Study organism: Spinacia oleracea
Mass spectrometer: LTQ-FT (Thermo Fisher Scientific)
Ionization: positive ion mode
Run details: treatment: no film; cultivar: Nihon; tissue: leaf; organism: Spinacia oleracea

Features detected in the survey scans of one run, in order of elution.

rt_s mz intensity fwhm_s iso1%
153 810.416 5.2e5 10 86
206 810.416 4.0e5 10 -
206 811.921 4.6e4 10 12
297 810.416 6.2e5 14 88
297 405.207 3.0e4 11 -
338 810.417 2.9e5 19 87
369 308.002 3.9e4 15 -
372 691.033 3.3e4 15 -
374 148.060 2.8e4 7 -
378 343.124 8.4e4 11 11
378 376.038 3.5e4 25 17
379 381.080 9.5e4 14 10
379 490.177 6.8e4 9 15
383 162.556 1.0e5 9 -
383 361.134 3.4e4 14 12
385 325.113 3.6e6 11 8
385 649.220 1.4e5 9 22
385 162.557 1.3e5 9 -
385 108.372 8.9e4 7 -
385 723.197 5.6e4 12 30
385 384.151 5.2e4 11 -
385 162.558 4.2e4 7 19
385 487.167 4.1e4 11 17
392 417.161 3.2e5 7 14
392 455.117 1.3e5 7 -
392 434.187 5.2e4 11 -
394 235.165 3.7e5 9 21
394 691.064 1.2e5 13 -
394 614.282 1.2e5 11 -
394 789.785 1.0e5 9 -
394 552.856 1.0e5 13 -
394 1382.084 8.5e4 9 -
394 394.899 8.5e4 9 -
394 1105.687 7.4e4 14 -
394 921.416 7.3e4 11 -
394 460.716 7.2e4 9 -
394 502.598 7.2e4 13 -
394 425.275 7.1e4 7 -
394 691.075 6.4e4 11 -
394 552.864 5.9e4 9 -
394 614.291 5.9e4 13 -
394 368.572 5.0e4 16 -
394 425.283 4.3e4 13 -
394 460.722 4.2e4 13 -
394 502.605 4.2e4 13 -
394 345.538 3.7e4 11 -
395 352.244 1.5e6 9 14
395 469.324 1.3e6 9 21
395 586.403 8.7e5 9 27
395 703.482 4.4e5 9 -
395 236.168 6.6e4 7 -
395 394.912 6.0e4 11 -
395 394.903 5.4e4 13 -
395 1105.712 5.3e4 9 -
395 425.288 5.2e4 5 -
395 176.122 4.9e4 5 -
395 368.577 4.2e4 13 -
395 235.163 2.8e4 9 -
397 691.084 8.8e4 7 -
397 614.299 8.7e4 11 -
397 552.871 7.9e4 7 -
397 507.280 6.6e4 9 -
397 502.612 5.4e4 11 -
397 469.315 5.2e4 7 -
397 460.728 5.1e4 11 -
397 394.907 4.0e4 13 -
397 425.278 3.7e4 11 -
397 118.086 3.1e4 11 -
397 460.741 2.8e4 14 -
408 427.096 2.4e5 7 17
408 810.416 1.0e5 12 80
409 293.064 5.6e4 7 -
409 635.180 5.0e4 7 -
409 272.134 3.2e4 7 -
411 255.108 7.8e4 7 12
411 556.168 3.5e4 7 -
413 458.187 1.5e5 7 17
413 723.197 1.1e5 9 24
413 800.305 4.5e4 7 -
413 235.181 3.7e4 22 -
413 1044.385 3.5e4 6 -
413 1065.314 3.4e4 6 -
417 381.080 1.1e5 26 15
417 523.188 3.2e4 19 -
418 325.113 5.2e5 13 11
418 649.220 1.1e5 11 27
418 1369.476 5.6e4 13 56
418 487.166 5.5e4 13 26
422 1027.358 7.7e4 17 43
424 360.150 8.3e4 28 14
426 702.268 7.2e4 15 27
426 691.052 3.3e4 27 -
426 614.270 3.1e4 26 -
428 685.241 3.5e5 12 27
428 343.124 1.8e5 19 12
428 667.231 1.0e5 12 25
428 847.294 7.8e4 10 40
428 1189.411 6.9e4 10 61
428 505.177 5.7e4 23 18
428 1351.466 3.1e4 8 60
430 864.321 3.6e4 13 38
430 885.251 3.6e4 11 32
432 287.124 2.3e5 8 12
432 629.241 1.7e5 8 -
432 677.181 6.7e4 6 -
434 543.133 8.1e4 11 20
434 522.204 6.5e4 13 17
437 255.098 5.1e4 5 -
439 534.146 1.9e5 7 23
439 348.071 1.7e5 5 -
439 664.118 1.4e5 5 -
439 235.181 4.9e4 18 18
439 325.044 3.2e4 11 -
439 552.845 2.9e4 11 -
444 460.203 6.3e4 11 -
457 235.181 4.6e4 8 21
467 235.181 5.0e4 11 -
478 235.181 4.6e4 11 17
503 235.181 4.6e4 15 -
524 308.091 6.8e5 7 9
566 235.181 4.6e4 24 -
582 810.917 1.5e5 177 -
582 235.181 4.8e4 96 -
610 348.071 1.1e5 6 -
611 308.091 6.6e5 5 10
611 664.117 1.2e5 6 -
611 330.119 7.1e4 6 -
616 308.081 2.9e4 12 20
618 307.083 3.7e5 14 -
618 613.160 1.1e5 15 21
619 307.585 6.7e4 14 6
619 409.097 5.5e4 9 25
623 403.097 1.0e5 11 31
623 235.181 5.4e4 24 18
625 499.111 9.8e4 10 36
625 595.125 7.5e4 11 44
625 691.138 6.7e4 10 51
632 390.103 7.9e4 18 16
634 235.181 4.2e4 7 -
647 235.180 3.0e4 12 -
659 235.181 4.6e4 20 -
668 198.076 2.9e4 18 9
698 235.181 4.8e4 24 -
730 235.181 5.8e4 37 -
731 691.119 3.2e4 8 -
731 614.330 3.2e4 8 -
733 307.083 1.2e6 6 1
733 613.160 3.6e5 6 22
733 307.585 2.1e5 6 -
733 308.081 9.1e4 6 22
733 153.542 4.7e4 6 -
733 394.092 2.9e4 6 -
749 245.077 4.4e4 8 9
769 235.181 5.7e4 14 17
771 235.181 5.8e4 32 -
771 182.081 3.6e4 11 11
778 691.104 3.3e4 9 -
785 268.104 1.4e6 6 9
785 134.052 4.4e4 6 -
785 691.078 2.9e4 11 -
804 235.181 6.1e4 37 15
806 284.099 2.1e5 7 9
813 323.070 3.8e4 6 -
818 235.181 5.4e4 7 -
822 727.184 4.1e4 7 34
822 655.171 3.5e4 7 -
837 731.466 3.0e4 11 -
870 235.181 8.3e4 82 -
890 198.112 3.1e4 5 -
907 235.181 6.8e4 9 25
908 460.194 4.3e4 7 -
908 207.113 3.6e4 10 -
908 207.112 2.9e4 10 -
910 166.086 6.4e4 8 -
910 166.086 4.1e4 8 -
919 651.253 4.6e4 9 12
919 651.052 3.0e4 9 55
920 651.453 4.0e4 9 -
920 651.653 3.5e4 9 -
937 637.246 3.5e4 7 -
937 637.046 3.2e4 9 -
980 235.181 1.0e5 69 16
997 645.251 4.4e4 9 31
1014 465.202 8.9e4 7 19
1017 235.181 8.0e4 11 -
1019 346.161 3.7e4 5 53
1022 460.091 5.7e4 9 17
1035 385.186 3.4e4 7 27
1039 819.220 5.5e4 8 36
1041 965.280 5.9e4 7 41
1044 307.806 2.7e5 7 40
1044 298.463 1.1e5 7 36
1044 461.206 5.1e4 7 -
1046 540.613 3.2e4 208 -
1047 235.181 1.1e5 44 -
1053 205.097 5.5e4 7 25
1056 810.918 1.9e5 598 -
1056 205.097 1.4e5 5 10
1056 246.124 3.0e4 7 -
1058 633.517 1.7e5 7 5
